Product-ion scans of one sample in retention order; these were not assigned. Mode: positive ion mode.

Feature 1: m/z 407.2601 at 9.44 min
<pre>
362.174/4
361.139/26
360.173/100
</pre>

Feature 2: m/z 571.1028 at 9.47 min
<pre>
404.030/19
403.020/100
378.078/8
377.080/37
359.129/11
333.162/27
315.096/9
209.020/8
177.035/12
133.043/13
</pre>

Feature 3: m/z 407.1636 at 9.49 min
<pre>
407.168/4
405.261/2
362.182/4
361.175/26
360.150/100
</pre>

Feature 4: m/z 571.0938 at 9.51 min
<pre>
404.167/17
403.041/100
378.156/9
377.010/30
359.082/10
333.156/24
315.111/10
209.034/10
177.043/11
133.116/13
</pre>

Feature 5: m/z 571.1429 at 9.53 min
<pre>
404.024/20
402.998/100
378.063/8
377.050/36
359.057/11
333.144/27
315.102/10
209.027/10
177.068/11
133.033/14
</pre>

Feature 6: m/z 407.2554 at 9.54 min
<pre>
405.111/1
362.249/3
361.208/22
360.209/100
</pre>

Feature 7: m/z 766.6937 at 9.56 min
<pre>
764.204/4
749.107/2
748.249/1
406.159/2
383.960/100
382.014/2
381.299/1
351.267/6
350.266/11
338.101/49
</pre>

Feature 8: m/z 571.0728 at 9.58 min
<pre>
404.057/20
402.970/100
377.048/42
359.065/13
333.128/29
315.021/11
279.056/9
209.098/10
177.067/12
133.074/12
</pre>

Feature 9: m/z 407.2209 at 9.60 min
<pre>
405.179/2
362.095/4
361.222/22
360.224/100
</pre>

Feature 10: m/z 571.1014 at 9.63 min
<pre>
404.095/19
402.983/100
378.004/9
377.050/36
359.072/12
333.132/27
315.136/12
208.996/8
177.146/10
133.005/12
</pre>

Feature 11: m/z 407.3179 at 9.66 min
<pre>
362.241/4
361.145/23
360.144/100
</pre>

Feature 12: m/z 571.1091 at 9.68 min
<pre>
483.103/9
403.985/19
403.023/100
378.218/9
377.106/44
359.093/11
333.131/29
315.049/12
176.960/12
133.132/12
</pre>

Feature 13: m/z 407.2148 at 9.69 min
<pre>
391.140/1
362.259/4
361.126/27
360.095/100
</pre>

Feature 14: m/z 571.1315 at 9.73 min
<pre>
404.080/16
403.041/100
378.155/8
377.043/39
359.144/11
333.063/27
315.101/9
208.952/10
177.032/12
133.070/11
</pre>

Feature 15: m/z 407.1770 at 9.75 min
<pre>
405.195/2
362.160/3
361.187/27
360.137/100
</pre>

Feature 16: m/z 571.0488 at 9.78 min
<pre>
404.161/18
402.988/100
378.026/9
377.059/40
359.010/12
333.155/28
315.102/11
208.963/9
177.032/12
133.004/15
</pre>

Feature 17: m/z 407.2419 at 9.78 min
<pre>
362.199/3
361.111/26
360.161/100
</pre>

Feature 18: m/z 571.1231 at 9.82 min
<pre>
404.043/17
403.061/100
378.079/9
377.056/39
359.084/13
333.181/28
315.111/11
209.010/10
177.083/12
133.020/14
</pre>

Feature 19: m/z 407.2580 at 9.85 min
<pre>
405.190/1
362.160/3
361.210/26
360.179/100
</pre>

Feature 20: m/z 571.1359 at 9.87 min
<pre>
404.143/19
402.993/100
378.089/13
376.997/46
359.004/14
333.184/36
315.067/14
209.021/12
177.124/12
133.045/17
</pre>

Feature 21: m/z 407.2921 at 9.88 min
<pre>
362.222/3
361.165/27
360.120/100
</pre>

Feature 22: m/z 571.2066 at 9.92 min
<pre>
404.098/20
402.914/100
378.016/9
377.069/44
359.070/13
333.106/32
315.102/13
209.007/10
177.032/11
133.003/14
</pre>

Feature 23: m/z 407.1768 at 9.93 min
<pre>
362.225/4
361.149/28
360.117/100
352.189/1
</pre>

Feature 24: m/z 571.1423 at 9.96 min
<pre>
483.043/10
404.085/19
403.057/100
376.990/38
359.106/14
333.147/33
315.088/14
209.062/9
177.004/12
133.116/14
</pre>

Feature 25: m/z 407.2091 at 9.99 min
<pre>
391.152/1
362.305/4
361.212/28
360.110/100
</pre>

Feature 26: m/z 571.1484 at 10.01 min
<pre>
527.144/9
404.125/17
403.006/100
377.098/43
359.155/14
333.133/34
315.071/12
209.028/10
177.085/12
133.019/14
</pre>

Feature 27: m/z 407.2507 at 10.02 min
<pre>
391.098/1
362.176/2
361.174/26
360.069/100
</pre>

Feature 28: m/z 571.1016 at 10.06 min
<pre>
527.136/8
404.141/19
402.977/100
377.097/42
359.083/13
333.144/31
315.072/9
209.050/9
177.148/11
133.042/14
</pre>

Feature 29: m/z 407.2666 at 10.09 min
<pre>
405.111/2
391.109/1
362.130/3
361.209/25
360.206/100
</pre>

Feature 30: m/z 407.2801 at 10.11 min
<pre>
362.167/3
361.260/26
360.185/100
</pre>

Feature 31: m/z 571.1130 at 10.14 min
<pre>
404.103/19
403.016/100
378.061/12
377.010/36
358.982/13
333.103/33
315.089/12
209.088/10
177.113/11
132.992/16
</pre>

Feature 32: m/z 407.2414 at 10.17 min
<pre>
391.021/2
362.205/2
361.222/25
360.167/100
</pre>

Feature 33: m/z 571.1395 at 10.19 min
<pre>
527.142/10
404.090/23
403.004/100
377.080/38
359.121/15
333.065/38
315.063/12
209.024/12
177.073/11
133.010/14
</pre>

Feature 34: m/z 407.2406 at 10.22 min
<pre>
390.847/1
362.200/3
361.191/26
360.133/100
</pre>

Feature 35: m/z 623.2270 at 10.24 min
<pre>
579.252/28
535.195/29
384.989/61
371.098/100
341.185/64
309.065/16
265.045/31
221.050/25
177.000/31
133.086/27
</pre>

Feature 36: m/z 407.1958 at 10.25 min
<pre>
407.201/4
391.165/1
362.338/2
361.238/24
360.112/100
</pre>

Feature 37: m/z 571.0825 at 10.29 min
<pre>
404.135/15
403.038/100
378.085/12
377.025/40
359.078/14
334.244/10
333.198/30
315.021/13
279.084/10
133.013/20
</pre>

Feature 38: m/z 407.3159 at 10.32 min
<pre>
405.278/2
391.188/1
362.190/3
361.117/27
360.156/100
</pre>

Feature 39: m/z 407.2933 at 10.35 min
<pre>
405.186/1
362.245/3
361.199/26
360.122/100
</pre>

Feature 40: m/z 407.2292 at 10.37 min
<pre>
391.072/1
362.199/3
361.160/26
360.138/100
</pre>

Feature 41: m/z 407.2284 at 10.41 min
<pre>
391.163/1
362.193/3
361.193/24
360.194/100
</pre>

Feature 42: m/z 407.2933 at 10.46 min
<pre>
362.266/3
361.173/23
360.219/100
</pre>

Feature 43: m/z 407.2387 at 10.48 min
<pre>
391.104/1
362.171/4
361.137/26
360.158/100
</pre>

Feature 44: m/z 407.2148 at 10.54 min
<pre>
405.221/1
362.263/3
361.229/24
360.203/100
</pre>

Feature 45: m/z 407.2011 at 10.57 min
<pre>
362.209/3
361.212/22
360.231/100
</pre>

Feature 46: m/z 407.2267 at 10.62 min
<pre>
391.069/1
362.212/4
361.105/28
360.122/100
</pre>

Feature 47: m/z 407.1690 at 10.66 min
<pre>
405.185/1
362.172/3
361.206/24
360.159/100
</pre>

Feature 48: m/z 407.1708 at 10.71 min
<pre>
405.079/2
391.099/1
362.239/4
361.113/24
360.157/100
</pre>

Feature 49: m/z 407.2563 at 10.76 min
<pre>
391.165/2
362.279/4
361.090/27
360.130/100
</pre>

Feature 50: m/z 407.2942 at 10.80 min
<pre>
390.970/2
387.982/1
362.252/4
361.138/28
360.119/100
</pre>

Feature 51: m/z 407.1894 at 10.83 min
<pre>
391.053/1
362.186/3
361.205/25
360.140/100
</pre>

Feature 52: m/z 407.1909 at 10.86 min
<pre>
391.076/1
388.077/2
362.228/3
361.145/22
360.232/100
</pre>

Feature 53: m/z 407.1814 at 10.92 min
<pre>
362.300/4
361.154/27
360.076/100
</pre>

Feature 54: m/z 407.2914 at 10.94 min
<pre>
405.170/1
390.896/1
362.280/4
361.173/28
360.147/100
</pre>

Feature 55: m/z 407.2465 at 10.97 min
<pre>
405.240/2
391.189/2
362.309/3
361.079/25
360.139/100
</pre>

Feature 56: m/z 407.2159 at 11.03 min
<pre>
362.237/3
361.222/26
360.104/100
</pre>

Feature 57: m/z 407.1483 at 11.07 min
<pre>
391.207/2
362.139/3
361.218/23
360.159/100
</pre>

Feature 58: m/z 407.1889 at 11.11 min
<pre>
391.156/2
362.257/4
361.127/26
360.124/100
</pre>

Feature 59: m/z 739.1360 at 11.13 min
<pre>
722.261/18
721.167/33
720.216/9
703.112/10
681.229/12
579.020/9
384.063/100
356.142/39
338.231/31
310.078/20
</pre>

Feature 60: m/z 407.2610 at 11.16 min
<pre>
405.300/1
391.012/2
362.225/3
361.210/26
360.185/100
</pre>

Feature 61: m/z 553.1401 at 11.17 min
<pre>
509.254/14
465.165/25
372.022/20
371.094/100
314.927/24
271.027/25
265.054/22
221.063/20
176.970/28
133.086/28
</pre>

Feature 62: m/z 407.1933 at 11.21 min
<pre>
391.256/1
362.289/3
361.198/26
360.088/100
</pre>

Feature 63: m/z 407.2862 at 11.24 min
<pre>
391.255/2
362.239/3
361.127/24
360.123/100
</pre>

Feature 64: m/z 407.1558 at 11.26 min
<pre>
391.139/2
362.208/3
361.201/26
360.104/100
</pre>

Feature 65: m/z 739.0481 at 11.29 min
<pre>
722.326/14
721.200/36
720.224/8
719.271/11
703.176/11
681.163/13
384.045/100
356.039/46
338.280/33
310.223/16
</pre>

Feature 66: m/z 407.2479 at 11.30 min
<pre>
407.242/4
391.089/1
390.365/1
362.212/3
361.199/24
360.152/100
</pre>

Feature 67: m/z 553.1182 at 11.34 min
<pre>
509.148/25
465.152/31
371.051/100
315.082/24
308.987/16
270.944/38
264.877/23
220.976/18
177.012/36
133.070/33
</pre>

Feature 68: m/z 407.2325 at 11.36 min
<pre>
391.206/2
362.198/4
361.117/27
360.124/100
</pre>

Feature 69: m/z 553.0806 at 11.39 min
<pre>
509.225/21
465.198/25
372.167/17
371.066/100
315.076/26
271.026/31
265.125/22
220.984/12
177.023/30
133.063/27
</pre>

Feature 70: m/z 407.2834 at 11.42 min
<pre>
405.187/1
391.211/2
362.220/4
361.173/29
360.072/100
</pre>

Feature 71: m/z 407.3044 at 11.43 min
<pre>
405.208/1
391.129/3
362.160/4
361.153/25
360.180/100
</pre>

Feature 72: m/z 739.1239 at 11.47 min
<pre>
722.184/20
721.263/58
720.104/13
703.248/24
681.192/27
579.223/15
384.127/100
356.054/47
338.180/38
310.236/26
</pre>

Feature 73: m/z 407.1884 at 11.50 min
<pre>
405.249/2
391.119/3
362.195/3
361.244/24
360.200/100
</pre>

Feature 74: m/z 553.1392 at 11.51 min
<pre>
509.131/20
465.035/26
372.181/16
371.216/100
315.022/40
271.068/35
264.953/24
220.949/29
177.058/23
133.070/40
</pre>

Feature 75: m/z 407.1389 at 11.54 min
<pre>
391.213/3
362.192/3
361.107/24
360.156/100
</pre>

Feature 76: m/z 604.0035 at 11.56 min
<pre>
587.651/9
586.688/23
531.962/28
530.803/96
475.924/25
474.875/100
264.007/13
263.076/65
207.059/44
177.033/8
</pre>

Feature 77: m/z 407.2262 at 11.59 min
<pre>
391.195/3
362.139/3
361.110/27
360.127/100
</pre>

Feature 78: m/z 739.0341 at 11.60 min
<pre>
722.317/18
721.081/61
719.287/11
703.256/18
681.329/13
579.269/10
383.994/100
356.029/49
338.194/30
310.172/31
</pre>

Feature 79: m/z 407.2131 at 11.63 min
<pre>
407.216/5
405.056/1
391.095/4
362.126/3
361.174/23
360.168/100
</pre>

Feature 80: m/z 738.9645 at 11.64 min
<pre>
722.241/13
721.295/74
720.235/14
703.305/29
681.247/22
579.208/21
384.102/100
356.201/38
338.211/46
310.101/38
</pre>

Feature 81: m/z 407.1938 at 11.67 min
<pre>
407.198/4
391.182/3
362.230/4
361.165/22
360.210/100
</pre>

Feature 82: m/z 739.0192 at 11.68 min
<pre>
737.352/13
722.243/16
721.203/50
703.032/19
681.243/14
579.038/19
384.081/100
355.938/51
338.133/40
310.190/29
</pre>

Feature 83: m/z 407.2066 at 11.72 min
<pre>
407.209/4
391.187/4
362.222/3
361.127/26
360.107/100
</pre>

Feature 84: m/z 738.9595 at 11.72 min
<pre>
722.165/15
721.259/44
720.532/21
719.158/12
703.066/21
681.223/24
384.018/100
356.018/31
338.161/39
310.120/25
</pre>

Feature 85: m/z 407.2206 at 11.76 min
<pre>
405.201/2
391.096/3
362.256/3
361.208/22
360.220/100
</pre>

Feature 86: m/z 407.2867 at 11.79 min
<pre>
405.043/1
391.026/4
362.245/3
361.234/27
360.145/100
</pre>

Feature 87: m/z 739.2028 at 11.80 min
<pre>
722.205/15
721.275/30
720.415/17
703.455/10
681.194/14
384.040/100
356.018/43
355.366/10
338.221/42
310.152/21
</pre>

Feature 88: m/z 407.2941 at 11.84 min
<pre>
391.178/3
362.112/4
361.224/26
360.163/100
</pre>

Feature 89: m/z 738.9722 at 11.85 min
<pre>
737.247/10
722.283/18
721.170/42
720.298/8
703.291/11
579.123/8
384.145/100
355.996/55
338.228/43
310.231/27
</pre>

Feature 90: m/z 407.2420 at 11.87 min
<pre>
390.969/3
362.167/3
361.211/23
360.205/100
</pre>

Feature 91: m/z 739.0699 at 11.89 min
<pre>
737.261/8
722.196/18
721.064/50
703.304/14
681.151/16
384.102/100
356.057/57
355.368/11
338.300/41
310.243/32
</pre>

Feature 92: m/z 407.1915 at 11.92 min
<pre>
405.082/1
391.110/4
362.208/3
361.150/24
360.218/100
</pre>

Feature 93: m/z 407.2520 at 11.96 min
<pre>
405.270/1
391.241/2
362.205/3
361.155/22
360.219/100
</pre>

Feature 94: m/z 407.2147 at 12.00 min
<pre>
405.137/1
391.119/2
362.213/3
361.167/26
360.152/100
</pre>

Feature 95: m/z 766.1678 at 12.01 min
<pre>
749.127/7
747.221/10
731.103/7
407.252/7
406.181/14
383.932/100
382.176/16
368.263/10
338.214/41
336.250/8
</pre>

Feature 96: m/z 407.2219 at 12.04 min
<pre>
391.183/3
362.227/4
361.080/24
360.181/100
</pre>

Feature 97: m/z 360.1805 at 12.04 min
<pre>
360.179/100
343.373/2
313.170/2
302.058/10
</pre>

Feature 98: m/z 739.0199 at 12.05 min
<pre>
737.153/11
721.216/35
719.164/9
703.387/13
681.277/11
384.048/100
356.026/58
354.219/11
338.262/37
310.138/22
</pre>

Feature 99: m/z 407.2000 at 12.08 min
<pre>
391.191/2
362.236/4
361.110/28
360.158/100
</pre>

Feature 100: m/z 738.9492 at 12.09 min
<pre>
737.236/13
722.250/9
721.168/26
720.201/9
719.029/10
681.273/10
384.065/100
356.084/46
338.319/31
310.174/24
</pre>

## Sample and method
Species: Natranaeroarchaeum aerophilus
MS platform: LTQ XL
This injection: material: archaeal biomass lipid extract; setting: hypersaline lake isolate
Study: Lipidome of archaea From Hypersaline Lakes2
